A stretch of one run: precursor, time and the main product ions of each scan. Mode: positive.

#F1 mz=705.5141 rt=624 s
mass/charge|rel_int
705.5094|100
281.0813|29
701.5637|12
664.0835|9
425.3474|8
229.0882|7
217.9528|7
500.5021|7
216.1874|6
279.1252|6
260.1003|6
315.1946|6
481.3786|6
339.1022|6
327.1837|6
421.2054|6
441.0162|5
138.0544|5
501.0842|5
703.3182|5
169.0326|5
300.0661|5

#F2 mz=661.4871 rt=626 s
mass/charge|rel_int
661.4884|100
658.2427|6
659.4199|5
185.8919|5
659.2990|4
659.7227|4
181.0412|4
287.2009|4
435.3134|4
371.2221|4
251.0701|4
81.0284|3
184.8962|3
315.1833|3
385.1289|3
390.1927|3
410.3400|3
439.2152|3
155.0094|3
270.1609|3
467.3469|3
518.3875|3

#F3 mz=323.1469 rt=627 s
mass/charge|rel_int
323.1483|100
281.0812|31
299.1029|21
299.2074|19
285.1216|14
321.1363|13
227.0684|12
297.1158|12
128.0606|11
311.1289|10
278.1846|10
259.0977|9
239.0719|9
293.7049|9
260.1787|8
192.0860|8
149.0542|7
97.9908|7
188.0671|7
121.0669|7
269.0839|7
187.0460|6

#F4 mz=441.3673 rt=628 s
mass/charge|rel_int
423.3620|100
121.1034|51
424.3623|48
177.1643|44
177.0943|43
159.1177|38
273.2196|35
439.3589|34
95.0837|32
148.1174|31
187.1491|31
203.1774|31
173.1311|30
205.1960|27
289.1479|27
421.2284|26
170.0953|24
313.3552|24
245.2308|22
174.8993|21
201.1676|21
217.1978|21

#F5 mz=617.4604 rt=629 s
mass/charge|rel_int
617.4626|100
540.0073|8
123.0425|6
338.0610|6
283.1252|6
227.9618|6
560.7776|6
491.4056|5
137.0930|5
549.4343|5
113.0207|5
203.1716|5
328.9517|5
559.0822|5
585.4176|5
81.0275|5
144.0916|5
255.1173|5
468.7192|5
476.1479|5
337.2173|5
371.9555|5

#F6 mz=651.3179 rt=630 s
mass/charge|rel_int
651.3247|100
531.2496|45
229.2164|36
393.2995|31
550.2491|31
425.3472|24
489.2251|23
547.2609|22
283.1247|19
630.3754|19
165.1079|18
255.1180|18
523.2610|17
279.1258|17
427.7918|17
532.2369|17
551.1824|17
476.2197|17
561.2339|17
434.2379|16
515.2368|16
649.3266|16

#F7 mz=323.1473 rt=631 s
mass/charge|rel_int
323.1460|100
281.0775|32
213.0550|21
239.0739|16
271.0974|11
241.0491|8
282.0738|8
285.7034|8
111.1176|8
311.1249|8
255.0609|7
297.1069|7
97.0999|6
171.0412|6
164.9663|6
212.1555|6
165.0725|6
184.8907|6
226.0631|6
265.0897|6
285.1159|5
123.1214|5

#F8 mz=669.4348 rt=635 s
mass/charge|rel_int
669.4288|100
345.2405|26
411.1034|25
667.4449|23
667.3484|23
223.0950|23
346.2568|20
243.1770|19
667.3027|19
335.1830|18
441.1197|16
565.2475|14
282.2770|14
638.4055|14
336.2529|13
397.3293|13
305.1358|12
381.2833|12
124.1113|12
413.1983|12
481.3045|12
311.2970|11

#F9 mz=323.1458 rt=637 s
mass/charge|rel_int
323.1477|100
281.0755|18
299.0913|17
241.0486|14
231.1541|9
297.1109|9
280.1195|8
321.2473|8
247.2088|8
311.2622|8
123.1189|7
321.3225|7
252.1229|7
228.8908|6
197.0958|6
294.0747|6
209.0771|6
223.1115|6
201.0582|6
261.1553|6
239.0747|5
319.1242|5

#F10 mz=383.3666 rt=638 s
mass/charge|rel_int
313.1472|100
257.0829|43
314.1558|37
383.3680|25
109.1007|22
147.1149|17
107.0882|17
256.9185|16
137.0521|15
381.2993|15
153.0504|14
81.0351|14
177.0960|13
381.1948|13
161.1341|13
255.2081|13
123.0467|13
234.9056|12
209.0737|12
237.1069|12
259.1007|12
315.1485|12

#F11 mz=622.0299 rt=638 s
mass/charge|rel_int
622.0306|100
245.9339|12
393.9680|10
475.9975|10
540.0029|10
619.4001|9
155.1001|9
558.0297|8
106.0752|8
501.3318|7
101.0558|7
573.9496|7
618.4755|7
133.1024|6
123.1191|6
413.9721|6
498.0529|6
517.3521|6
211.1142|6
97.0686|6
216.1438|6
509.3086|6

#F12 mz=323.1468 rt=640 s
mass/charge|rel_int
323.1443|100
281.0778|65
299.0900|35
285.1102|22
321.2457|17
297.1114|16
270.1844|15
282.0854|15
278.6949|14
235.1302|14
189.1108|13
238.8801|12
207.1174|12
169.0658|11
257.0374|11
299.8844|11
302.6736|11
231.0599|11
235.0948|11
302.7116|11
123.0394|10
207.0204|10

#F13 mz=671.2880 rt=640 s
mass/charge|rel_int
671.2877|100
441.3738|44
669.4390|32
349.1451|22
442.3796|13
411.1106|12
618.5255|12
668.6667|11
241.0821|11
260.8592|10
669.3426|10
350.1384|9
558.7457|9
294.9453|9
451.2557|9
669.1035|9
573.2079|8
668.4543|8
187.9663|8
181.0861|8
328.1615|8
415.2095|8

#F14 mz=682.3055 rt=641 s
mass/charge|rel_int
635.2894|100
575.2639|46
262.2510|41
441.3727|40
576.2659|40
679.4310|38
121.1037|37
368.1440|26
637.2894|25
636.2977|24
651.2878|24
340.0790|24
640.6639|23
113.1334|23
352.1868|23
353.3125|22
279.1245|22
378.6777|22
105.1140|21
241.0326|20
668.4974|20
640.4264|19

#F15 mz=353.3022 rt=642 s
mass/charge|rel_int
353.3048|100
331.3039|22
77.0063|6
75.0256|5
351.1851|5
351.2080|5
91.0518|5
111.0640|4
147.0827|4
293.1401|4
349.0563|4
281.3003|4
332.2969|4
165.0894|3
223.0991|3
335.0956|3
313.2925|3
332.1820|3
163.1151|3
177.1024|3
275.2084|3
177.0540|3

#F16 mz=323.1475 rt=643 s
mass/charge|rel_int
323.1476|100
281.0797|52
223.1110|12
241.0495|11
282.0807|10
271.1016|10
179.0713|8
215.8825|8
310.1855|8
285.1106|8
321.1386|8
123.0867|8
299.1960|8
253.0897|7
294.8741|7
135.0323|7
183.0824|7
222.8741|7
284.9158|7
205.0448|7
239.0648|7
278.6928|7

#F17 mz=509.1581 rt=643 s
mass/charge|rel_int
281.0780|100
251.0663|85
282.0817|44
507.3953|40
299.0893|36
467.3570|31
468.3528|28
507.3485|27
397.2960|26
465.3383|24
267.1167|23
369.2337|22
149.1299|21
507.3092|20
435.8183|20
335.1780|19
193.0884|19
165.0718|18
254.1438|18
202.9573|18
255.0033|18
295.1506|17

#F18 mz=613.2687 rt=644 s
mass/charge|rel_int
613.2637|100
553.2381|36
526.2452|25
527.2676|25
177.0581|24
425.2057|23
453.1973|18
470.2666|18
123.0383|18
263.8659|17
611.4579|16
483.2199|16
284.2715|15
611.3033|15
365.1806|15
81.0693|14
501.3190|14
602.9723|14
95.0817|14
566.8511|14
498.2488|14
369.2120|13

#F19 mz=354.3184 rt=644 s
mass/charge|rel_int
331.3075|100
313.2912|36
117.0704|32
295.1508|24
75.0275|23
131.0890|21
136.0522|20
182.0922|18
301.0399|16
189.0457|15
103.0486|15
129.0527|15
137.0523|14
209.0761|14
89.0422|14
129.1125|13
158.9664|13
314.2950|13
111.0637|12
222.0494|12
95.0865|12
153.0924|12

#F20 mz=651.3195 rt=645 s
mass/charge|rel_int
651.3159|100
578.2856|85
407.2213|52
607.3239|46
421.2339|45
579.2935|40
422.2458|36
450.2798|28
264.2677|23
537.2523|20
521.2935|19
504.2565|18
116.0737|17
449.2260|16
566.2860|16
605.2691|14
423.2538|14
448.2635|13
608.3175|13
563.2778|12
197.0826|11
560.2848|11

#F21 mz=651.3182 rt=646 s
mass/charge|rel_int
651.3191|100
578.2883|80
579.2914|51
421.2365|41
607.3243|34
477.2244|33
407.2249|30
649.4512|28
575.2651|27
422.2473|25
605.2632|18
282.2782|18
649.3317|16
266.1402|16
608.3229|16
476.2318|15
588.5491|15
388.8888|13
286.2758|13
344.1732|13
531.2473|13
560.3019|12

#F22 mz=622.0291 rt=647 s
mass/charge|rel_int
622.0309|100
540.0059|13
332.9347|9
202.9517|9
553.3298|8
300.1085|8
366.2713|7
224.9216|7
259.0974|7
497.2401|7
211.0904|7
582.0646|7
165.9417|6
294.2102|6
311.2079|6
394.3004|6
336.0769|6
395.3250|6
396.4227|6
351.9562|6
371.2133|6
151.1392|6

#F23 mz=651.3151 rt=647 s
mass/charge|rel_int
651.3135|100
578.2886|72
579.2875|68
422.2591|61
407.2195|56
421.2360|41
476.2213|39
605.2833|37
559.2728|37
608.3334|37
481.3577|32
287.0985|28
475.2174|27
461.2244|26
490.2437|24
433.2353|24
649.2996|23
649.4502|23
425.2620|22
477.2265|22
607.3133|22
450.2883|21

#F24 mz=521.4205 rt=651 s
mass/charge|rel_int
521.4268|100
149.1341|27
519.3582|27
479.3472|26
109.1011|25
97.0989|20
519.3955|18
481.2590|17
519.4462|17
117.0704|17
249.2260|16
135.1121|15
175.1321|15
238.9043|15
261.1641|15
467.2965|15
149.0930|15
337.1590|15
461.3627|15
197.0736|14
261.1053|14
489.8602|14

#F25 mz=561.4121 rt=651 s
mass/charge|rel_int
561.4071|100
559.1363|21
559.5244|21
334.3222|19
559.4415|19
517.2961|16
243.1739|16
329.1474|16
176.8746|15
541.4266|15
558.3920|15
135.1097|15
267.1545|15
471.2216|15
144.0172|13
207.1402|13
249.1100|13
305.2497|13
358.0046|12
519.5095|12
545.8893|12
150.0618|12

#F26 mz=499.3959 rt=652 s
mass/charge|rel_int
499.3969|100
195.0982|9
365.7727|8
437.2026|8
299.2771|6
173.0546|6
130.0707|6
435.4688|6
343.2343|6
475.4113|6
240.9679|6
124.0764|5
195.1427|5
233.1544|5
253.1046|5
267.0559|5
455.3647|5
85.0977|5
181.0917|5
323.2224|5
121.0090|5
123.0182|5

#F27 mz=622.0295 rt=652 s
mass/charge|rel_int
622.0294|100
619.4361|10
331.9537|10
619.3618|10
245.9333|9
620.4203|8
311.2936|8
540.0178|8
602.8929|8
131.0856|7
367.3368|7
247.9284|7
372.8925|7
123.0787|6
382.3106|6
477.9897|6
253.1266|6
349.2386|6
373.9630|6
407.2277|6
95.0863|5
320.9983|5

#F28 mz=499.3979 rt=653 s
mass/charge|rel_int
499.3984|100
497.3506|8
497.2886|7
497.2386|7
497.4091|6
259.0950|5
497.3188|5
456.6806|5
113.0220|5
271.1266|5
300.9791|5
409.2210|5
277.1478|4
496.2833|4
254.1183|4
292.0236|4
179.0971|4
95.0836|4
99.0449|4
433.4170|4
461.4082|4
137.0106|4

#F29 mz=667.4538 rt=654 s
mass/charge|rel_int
664.4380|100
667.4559|97
664.9427|76
665.4377|38
333.2047|19
665.9333|16
479.3374|8
664.3203|8
665.3657|8
495.3672|7
411.0919|6
439.2525|6
209.0784|6
223.0937|6
665.2517|6
224.0778|6
264.2690|6
334.2191|6
396.4312|6
664.5241|6
571.2746|6
663.9703|6

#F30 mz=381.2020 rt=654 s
mass/charge|rel_int
313.1454|100
245.0813|44
379.1726|36
257.0850|32
181.0517|29
190.0596|26
237.1050|25
314.1523|25
379.2212|22
285.1185|21
215.0439|20
185.0114|19
361.2047|19
179.1004|19
203.0381|19
323.1739|19
138.9139|18
165.0190|18
213.0494|18
307.1591|18
202.0492|18
283.1225|18

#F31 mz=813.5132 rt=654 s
mass/charge|rel_int
813.5118|100
184.0732|54
519.2916|14
483.2676|13
437.1892|11
195.0994|10
557.3467|10
205.2059|9
393.2621|9
253.1020|9
121.0999|8
582.9752|8
811.5610|8
802.4456|8
360.2033|8
98.0159|8
299.1464|8
535.2893|8
809.4024|8
337.2478|7
529.3951|7
117.0922|7

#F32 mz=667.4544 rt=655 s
mass/charge|rel_int
667.4562|100
665.5002|20
664.4410|13
665.4466|13
333.1989|10
664.9308|8
317.2110|7
412.1104|5
389.2245|5
311.1539|3
181.0825|3
391.2305|3
369.1853|3
411.1090|3
665.3359|3
665.9155|3
410.2673|3
83.0845|3
665.2990|2
665.3903|2
359.2398|2
123.0404|2

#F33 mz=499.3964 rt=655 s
mass/charge|rel_int
499.3963|100
497.3555|5
497.2398|5
497.2701|4
237.1132|3
267.1157|3
325.2895|3
371.2178|3
195.1121|3
310.1716|3
215.0192|2
455.3676|2
165.0907|2
309.1646|2
421.3527|2
99.0808|2
137.0578|2
267.1588|2
311.1143|2
351.1818|2
458.3278|2
110.0321|2

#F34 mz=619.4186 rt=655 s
mass/charge|rel_int
619.4177|100
307.1513|17
617.4363|12
617.3287|10
617.4911|9
363.1872|9
617.2710|7
308.1626|7
311.1487|6
133.0844|6
237.1109|6
267.9416|5
616.4882|5
616.3220|5
580.4015|5
617.5354|5
481.3770|5
616.4171|5
235.2057|4
513.0166|4
223.1004|4
99.1224|4

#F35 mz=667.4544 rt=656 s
mass/charge|rel_int
667.4578|100
665.4854|17
123.0455|16
333.2043|16
373.2323|14
665.3327|12
389.2214|12
411.1070|11
664.4698|9
664.9642|8
317.2072|8
648.6519|8
318.2169|7
437.1997|7
189.0361|7
237.1098|7
345.2360|7
664.4062|7
299.2034|6
193.0830|6
316.1416|6
386.1781|6

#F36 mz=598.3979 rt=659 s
mass/charge|rel_int
598.3986|100
595.2907|7
133.0866|6
117.0955|4
255.1210|4
596.0683|4
399.3466|4
595.3831|4
239.0987|4
313.2617|4
192.0699|4
353.2667|4
263.1992|3
595.3305|3
254.1475|3
292.1836|3
413.3073|3
441.2654|3
428.3192|3
241.1552|3
525.2862|3
214.0438|3

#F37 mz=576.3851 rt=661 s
mass/charge|rel_int
576.3840|100
89.0583|5
573.4346|5
349.1369|5
350.1418|4
133.0857|4
345.2358|4
188.1034|4
310.0804|4
151.1487|4
137.0612|3
177.1121|3
424.7453|3
573.4901|3
217.1214|3
181.0912|3
439.1103|3
511.2700|3
311.1654|3
417.1281|3
520.0232|3
336.2567|3

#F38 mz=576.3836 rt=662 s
mass/charge|rel_int
576.3804|100
349.1426|11
573.4429|7
573.3647|6
133.0870|5
573.4961|5
97.0648|4
169.0716|4
244.1269|4
321.1251|4
566.8891|4
310.2238|4
146.0994|4
175.0592|3
276.1479|3
488.2154|3
574.4969|3
181.0842|3
388.0515|3
402.2869|3
573.2830|3
312.1482|3

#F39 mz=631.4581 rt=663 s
mass/charge|rel_int
277.1793|100
631.4526|79
613.4482|74
266.9973|51
337.2712|51
137.0593|49
355.0700|48
371.1003|46
207.0334|45
223.0648|39
224.0666|28
614.4557|28
372.1075|27
225.0425|24
310.1048|24
351.2158|24
285.0114|22
445.1254|22
281.0464|20
446.1056|19
629.4488|18
431.0948|18

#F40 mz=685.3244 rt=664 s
mass/charge|rel_int
639.2792|100
641.3260|70
642.3357|64
551.2626|45
524.2786|44
682.6750|44
525.2903|36
522.2703|33
611.2916|27
612.2990|27
409.2047|27
508.2919|25
683.4520|24
497.2518|23
509.2971|23
613.2924|23
380.2050|22
425.2314|22
683.3672|21
120.0820|21
640.2903|21
537.2562|21

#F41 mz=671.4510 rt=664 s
mass/charge|rel_int
671.4576|100
669.4623|34
227.1291|21
483.3687|20
397.2256|19
668.4705|19
668.6697|18
669.3458|16
653.4357|15
293.1230|14
411.1065|13
379.3295|13
668.4121|13
335.1736|12
429.3772|11
667.4554|11
295.1397|11
136.0085|10
181.0779|10
349.1565|10
410.3397|10
119.0887|10

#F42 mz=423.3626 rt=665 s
mass/charge|rel_int
423.3589|100
147.1183|31
95.0846|31
237.1101|29
133.0994|28
421.2042|26
121.1015|25
231.1783|23
203.1784|21
205.1898|20
245.2259|19
215.1781|18
327.2702|17
173.0038|16
231.2208|16
421.3321|16
191.1788|15
219.1700|15
138.0610|15
108.0924|14
384.2147|14
307.1591|14

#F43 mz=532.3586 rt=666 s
mass/charge|rel_int
532.3597|100
529.2784|7
530.2611|7
529.4137|7
341.3018|7
395.2226|6
521.3637|5
517.3087|5
283.1276|5
379.1945|5
254.1413|4
314.1772|4
148.9746|4
477.3358|4
522.3658|4
309.9903|4
349.2717|4
518.3295|4
207.0985|4
267.0460|4
193.0810|4
194.0695|4

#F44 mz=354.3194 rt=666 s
mass/charge|rel_int
331.3042|100
313.2989|48
354.3183|29
293.0424|24
77.0082|24
161.1371|24
349.3068|21
296.1226|19
123.0856|18
293.1359|18
351.1608|18
75.0279|17
99.0324|17
311.3013|17
239.0071|17
223.0953|16
326.9099|16
97.1013|16
209.0828|16
198.1835|15
185.0583|15
241.0914|15

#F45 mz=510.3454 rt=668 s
mass/charge|rel_int
510.3454|100
281.0795|35
507.3679|30
251.0683|15
508.3641|12
283.2604|11
499.3498|7
299.1794|7
229.1498|6
251.2006|5
123.1186|5
385.1869|5
299.0758|5
481.2581|5
145.1017|5
195.0984|4
378.2121|4
133.1319|4
228.2234|4
245.0173|4
253.0838|4
435.3278|4

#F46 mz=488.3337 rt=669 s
mass/charge|rel_int
488.3316|100
485.3741|7
97.0986|4
247.0948|4
356.2815|4
427.7177|4
110.0710|4
351.2141|4
138.0984|4
119.0834|4
139.0680|4
284.2650|3
145.0272|3
187.0098|3
201.0547|3
239.1228|3
413.2186|3
184.9680|3
125.0961|3
211.0454|3
183.0394|3
280.7967|3

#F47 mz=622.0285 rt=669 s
mass/charge|rel_int
622.0281|100
561.2850|81
460.2299|42
461.2291|38
533.2520|24
446.2091|23
445.1933|22
433.2360|22
445.2384|20
562.2885|19
340.3566|17
431.1844|14
619.2958|14
473.2346|13
462.2325|12
432.1898|12
487.2403|12
540.0092|11
593.2887|11
287.9478|10
416.1971|10
547.2620|10

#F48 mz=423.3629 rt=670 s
mass/charge|rel_int
423.3655|100
327.2712|99
219.1761|55
121.0988|36
109.1021|34
163.1453|31
119.0866|29
245.1888|28
111.1158|28
133.0991|23
191.1796|23
217.1947|23
95.0833|21
201.1668|21
237.1140|21
147.1164|20
421.2140|20
245.2274|19
161.1327|19
285.2263|19
177.1174|18
227.1792|18

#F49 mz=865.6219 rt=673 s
mass/charge|rel_int
865.6215|100
643.2910|8
863.5032|4
621.3134|3
644.2981|3
284.2979|2
86.0978|2
561.2672|2
161.1297|2
264.2680|2
607.3558|2
93.0722|2
312.3471|2
177.0845|2
312.1046|2
281.8618|1
149.0051|1
282.2780|1
475.3070|1
425.1082|1
862.7144|1
372.0447|1

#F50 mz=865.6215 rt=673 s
mass/charge|rel_int
865.6221|100
643.2918|8
863.4880|7
184.0710|3
621.3107|2
576.2993|2
179.0702|2
153.0441|2
181.0591|2
661.1489|2
699.2050|2
87.0428|2
203.1872|2
327.2893|2
861.5814|2
335.1400|1
351.1444|1
364.2632|1
319.1199|1
620.5914|1
622.3230|1
176.0640|1

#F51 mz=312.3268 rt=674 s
mass/charge|rel_int
312.3242|100
267.1369|24
137.0535|24
251.1687|22
215.0681|19
88.0736|15
207.9807|13
256.2673|12
253.0772|11
253.1125|11
238.1202|10
258.1181|10
228.2264|10
215.0278|9
295.1589|9
295.2349|9
227.0891|9
173.0604|8
153.0471|8
181.0843|8
190.9520|8
285.1346|8

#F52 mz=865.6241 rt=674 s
mass/charge|rel_int
865.6237|100
863.4871|11
643.3027|6
184.0697|6
583.2612|5
259.0947|4
284.2908|4
101.0592|4
551.2830|3
188.0725|3
231.0888|3
210.0812|3
284.1273|3
625.5234|3
860.9316|3
622.3209|3
414.2461|3
80.0258|3
251.2256|3
299.1519|3
491.2105|3
707.4481|3

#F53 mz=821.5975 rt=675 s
mass/charge|rel_int
821.5965|100
337.2696|4
184.0757|3
818.5562|3
313.2811|2
360.3308|2
817.6396|2
194.1209|2
340.2610|2
487.3792|2
263.1656|2
643.2810|2
426.2745|2
479.3479|2
263.2363|2
291.1213|2
333.1994|2
497.8913|2
621.2516|1
201.0974|1
265.0445|1
313.2309|1

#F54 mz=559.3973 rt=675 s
mass/charge|rel_int
559.3983|100
557.4425|98
557.3123|10
436.3763|7
539.4001|7
447.2223|7
505.4186|6
543.4026|5
279.1619|5
111.1180|5
353.1645|5
197.1372|5
441.3381|5
556.2857|5
138.0589|4
203.0737|4
337.2721|4
407.3188|4
556.4324|4
104.9873|4
135.0809|4
231.1107|4

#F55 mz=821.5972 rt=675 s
mass/charge|rel_int
821.5971|100
337.2780|3
184.0705|3
485.3587|2
481.3969|2
121.0642|2
818.5721|2
313.2719|2
819.5900|2
263.2355|1
240.0927|1
540.3102|1
123.0498|1
479.3444|1
185.0705|1
273.2633|1
540.2515|1
563.3166|1
612.1505|1
799.6027|1
818.6982|1
385.1834|1

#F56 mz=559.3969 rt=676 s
mass/charge|rel_int
557.4379|100
559.4047|21
123.0424|9
99.0798|5
557.3074|5
237.9767|5
308.2234|5
79.0529|5
441.3599|5
195.1041|5
244.1410|5
273.1193|5
513.3209|5
512.1890|4
543.4005|4
209.0536|4
211.1484|4
225.1115|4
539.4452|4
89.9695|4
190.0102|4
137.0522|4

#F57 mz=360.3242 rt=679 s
mass/charge|rel_int
360.3215|100
358.3596|8
358.2356|7
97.0611|7
305.1271|7
272.8308|7
237.1147|6
257.1256|6
163.0748|6
280.0113|6
265.1719|5
279.1844|5
121.1005|4
341.2527|4

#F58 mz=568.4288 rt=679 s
mass/charge|rel_int
568.4264|100
229.0857|88
476.3702|47
338.2608|38
157.0984|21
185.1310|19
230.0911|19
159.1142|18
211.1476|16
430.3325|13
143.0841|13
133.1065|13
431.3262|12
119.0863|12
184.1234|12
223.1448|12
171.1194|11
360.3257|11
181.0833|11
193.0998|11
116.0619|10
161.0957|10

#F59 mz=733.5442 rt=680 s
mass/charge|rel_int
733.5436|100
175.1345|1
262.2019|1
184.0723|1
413.2623|1
306.3094|1
295.1325|1
97.1087|1
329.1537|1
183.1014|1
204.1539|1
223.0839|1
213.0226|1
169.0813|1
263.1628|1
143.0384|1
262.8286|1
563.5392|1
121.1022|1
177.1138|1
293.1024|1
554.5180|1

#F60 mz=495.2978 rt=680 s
mass/charge|rel_int
495.3026|100
493.3647|14
137.0550|4
455.3581|4
363.2016|4
170.0154|3
493.3149|3
217.1010|3
248.0830|3
281.1433|3
179.0704|3
242.1672|3
311.1447|3
163.0398|3
374.2421|3
133.1058|3
127.0765|3
223.1103|3
493.2599|3
270.9280|2
117.0570|2
184.9301|2

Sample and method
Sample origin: Citrus sinensis
Instrument: maXis 4G
Study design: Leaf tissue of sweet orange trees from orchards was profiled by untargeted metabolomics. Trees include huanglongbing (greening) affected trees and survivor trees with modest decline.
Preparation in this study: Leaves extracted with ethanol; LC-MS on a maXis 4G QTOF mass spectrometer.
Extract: ethanol
Method: maXis 4G LC-MS
Material: leaf
Study: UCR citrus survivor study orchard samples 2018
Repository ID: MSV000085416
